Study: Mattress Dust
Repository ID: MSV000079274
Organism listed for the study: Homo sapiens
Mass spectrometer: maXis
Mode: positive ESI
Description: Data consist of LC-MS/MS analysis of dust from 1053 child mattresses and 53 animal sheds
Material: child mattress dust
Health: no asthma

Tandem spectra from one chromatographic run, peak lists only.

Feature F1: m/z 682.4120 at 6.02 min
133.0884 <8> 177.1106 <5> 679.4226 <9> 679.9185 <5> 682.4103 <100>

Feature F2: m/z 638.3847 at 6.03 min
133.0891 <8> 550.3298 <5> 635.3948 <9> 636.3929 <9> 638.3819 <100>

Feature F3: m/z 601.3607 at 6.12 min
133.0895 <6> 555.8106 <7> 598.3835 <6> 598.8554 <5> 599.3228 <7> 601.3649 <100>

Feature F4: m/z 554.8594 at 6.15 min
239.1295 <100> 553.2794 <60>

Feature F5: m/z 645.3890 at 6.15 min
177.1143 <6> 642.3943 <6> 645.3892 <100>

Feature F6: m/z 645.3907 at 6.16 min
133.0859 <5> 645.3906 <100>

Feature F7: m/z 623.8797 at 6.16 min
133.0858 <6> 620.8742 <3> 621.3834 <4> 622.3417 <4> 623.8801 <100>

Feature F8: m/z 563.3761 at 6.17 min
133.0877 <6> 528.3142 <5> 563.3749 <100>

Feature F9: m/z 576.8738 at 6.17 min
133.0891 <100> 191.1305 <43> 575.3373 <49>

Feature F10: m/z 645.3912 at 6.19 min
133.0856 <11> 199.0988 <4> 645.3899 <100>

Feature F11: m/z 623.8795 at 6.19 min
133.0853 <5> 178.1118 <5> 621.3774 <14> 622.3253 <5> 622.3705 <6> 623.8778 <100>

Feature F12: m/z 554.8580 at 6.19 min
103.0390 <49> 133.0857 <100> 191.1304 <46> 199.0940 <51> 305.1299 <76>

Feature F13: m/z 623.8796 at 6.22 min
133.0874 <9> 147.1006 <10> 621.3874 <23> 622.3744 <18> 623.8796 <100>

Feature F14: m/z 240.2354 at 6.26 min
95.0867 <9> 109.1016 <5> 116.9857 <5> 128.1095 <4> 159.0534 <6> 183.1772 <15>
240.2331 <100>

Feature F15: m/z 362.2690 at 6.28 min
126.0534 <11> 183.1739 <10> 240.2328 <100> 241.2339 <7> 262.2135 <30> 278.1822 <5>
296.1852 <7> 307.2733 <44> 314.2051 <6> 337.2549 <6> 353.2431 <6> 355.2673 <10>

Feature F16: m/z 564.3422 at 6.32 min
103.0380 <8> 365.2822 <6> 561.3656 <9> 562.3660 <8> 564.3447 <100>

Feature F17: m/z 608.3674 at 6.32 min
605.3673 <5> 606.3814 <5> 608.3701 <100>

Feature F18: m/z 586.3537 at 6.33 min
191.1253 <5> 498.3147 <4> 583.3406 <5> 586.3591 <100>

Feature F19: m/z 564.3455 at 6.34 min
133.0850 <4> 177.1157 <4> 199.0943 <4> 561.3420 <5> 561.8525 <4> 562.3586 <3>
564.3456 <100>

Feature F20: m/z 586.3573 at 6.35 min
177.1145 <4> 213.1102 <4> 583.3460 <3> 586.3596 <100>

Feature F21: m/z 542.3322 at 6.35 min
161.1204 <4> 261.0952 <5> 395.4839 <4> 539.3187 <5> 539.8272 <5> 542.3332 <100>

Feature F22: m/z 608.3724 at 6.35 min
147.1008 <3> 605.3674 <5> 605.8615 <5> 608.3721 <100>

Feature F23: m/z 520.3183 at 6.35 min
133.0831 <6> 191.1297 <6> 517.3103 <13> 517.8108 <12> 520.3203 <100>

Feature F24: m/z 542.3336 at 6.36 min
133.0867 <6> 199.0935 <4> 395.4810 <3> 542.3340 <100>

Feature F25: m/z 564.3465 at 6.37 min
133.0882 <3> 147.1047 <5> 165.1010 <3> 561.3640 <5> 562.3468 <6> 564.3459 <100>

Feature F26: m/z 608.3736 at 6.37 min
147.1043 <5> 191.1270 <5> 553.3164 <4> 605.3661 <6> 606.3813 <7> 608.3708 <100>

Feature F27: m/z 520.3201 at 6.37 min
133.0862 <4> 177.1102 <4> 191.1279 <4> 395.4871 <4> 517.3219 <4> 517.8187 <7>
520.3199 <100>

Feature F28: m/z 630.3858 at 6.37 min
147.1034 <5> 191.1292 <4> 202.1161 <4> 627.8849 <4> 630.3876 <100>

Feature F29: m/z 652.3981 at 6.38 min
649.8918 <5> 652.3990 <100>

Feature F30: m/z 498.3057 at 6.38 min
133.0874 <7> 495.3065 <7> 495.7914 <6> 498.3095 <100>

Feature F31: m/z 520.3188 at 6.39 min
133.0861 <9> 202.1076 <5> 305.1187 <7> 517.3123 <5> 518.3224 <5> 520.3185 <100>

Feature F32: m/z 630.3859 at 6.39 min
133.0865 <6> 177.1130 <5> 627.3814 <4> 627.8645 <6> 628.3592 <4> 630.3854 <100>

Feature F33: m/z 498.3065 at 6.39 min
147.1035 <5> 495.7945 <6> 498.3086 <100>

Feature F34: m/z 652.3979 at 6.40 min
133.0848 <9> 151.0883 <5> 649.4103 <7> 649.9008 <5> 652.3991 <100>

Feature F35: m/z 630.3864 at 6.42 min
177.1149 <8> 627.8730 <5> 630.3857 <100>

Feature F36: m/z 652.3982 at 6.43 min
651.3909 <17> 651.8720 <6> 652.4020 <100> 652.8972 <51>

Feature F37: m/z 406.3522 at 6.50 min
102.0923 <10> 135.1216 <6> 212.2363 <5> 256.2644 <100> 257.2659 <24> 258.2657 <5>
300.2852 <11> 365.1625 <12> 383.1738 <33> 384.1735 <7> 388.3423 <17> 389.3406 <7>
406.3499 <90>

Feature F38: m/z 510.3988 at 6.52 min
176.1323 <7> 286.2699 <8> 330.2990 <20> 338.2162 <5> 374.3245 <16> 418.3467 <6>
492.3969 <4> 510.3985 <100>

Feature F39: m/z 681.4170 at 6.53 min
147.1017 <5> 678.4008 <6> 679.4186 <13> 681.4189 <100>

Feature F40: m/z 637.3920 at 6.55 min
133.0871 <8> 158.0952 <7> 634.8779 <4> 635.3915 <19> 637.3929 <100>
